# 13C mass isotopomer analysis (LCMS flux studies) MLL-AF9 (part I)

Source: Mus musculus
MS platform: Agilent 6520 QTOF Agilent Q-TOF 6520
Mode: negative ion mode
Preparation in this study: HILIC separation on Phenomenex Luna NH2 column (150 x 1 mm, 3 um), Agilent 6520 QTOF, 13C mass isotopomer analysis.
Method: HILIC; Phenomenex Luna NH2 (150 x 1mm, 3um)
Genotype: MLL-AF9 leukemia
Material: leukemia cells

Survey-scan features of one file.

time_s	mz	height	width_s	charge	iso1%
126	393.276	4.4e6	18	1	22
126	631.501	3.1e4	8	-	-
126	602.526	2.8e4	14	-	-
126	402.314	2.2e4	16	-	-
126	630.515	1.9e4	7	-	-
126	632.519	1.2e4	7	-	-
126	633.514	1.0e4	18	1	39
126	606.535	8.4e3	14	1	57
126	790.598	5.9e3	26	1	58
127	629.489	4.6e4	13	-	-
127	627.476	3.0e4	8	1	41
127	422.311	2.7e4	17	-	-
127	604.525	1.7e4	14	-	-
127	407.278	7.7e3	4	-	-
127	608.544	7.1e3	16	-	-
128	423.306	3.7e4	18	-	-
128	663.541	1.3e4	15	-	-
128	688.610	1.1e4	22	-	-
128	707.632	6.6e3	14	-	-
130	733.577	8.1e3	20	1	53
130	435.323	7.9e3	13	1	28
131	421.308	1.0e5	17	-	-
131	655.509	3.9e4	16	-	-
131	491.345	1.5e4	10	-	-
131	424.308	9.8e3	17	-	-
131	867.186	6.0e3	9	1	80
132	527.317	2.4e4	9	1	40
132	587.321	1.9e4	17	1	45
132	1017.224	1.3e4	11	1	70
132	1015.226	1.1e4	10	1	84
132	689.575	7.7e3	12	-	-
132	654.509	7.0e3	7	-	-
132	869.185	6.8e3	9	1	53
134	684.600	1.5e5	20	-	-
134	737.338	6.2e3	17	1	70
135	682.591	2.0e5	17	1	49
135	686.606	4.7e4	21	1	42
135	955.973	4.3e4	14	1	19
135	996.014	1.5e4	20	1	22
135	692.647	1.0e4	21	-	-
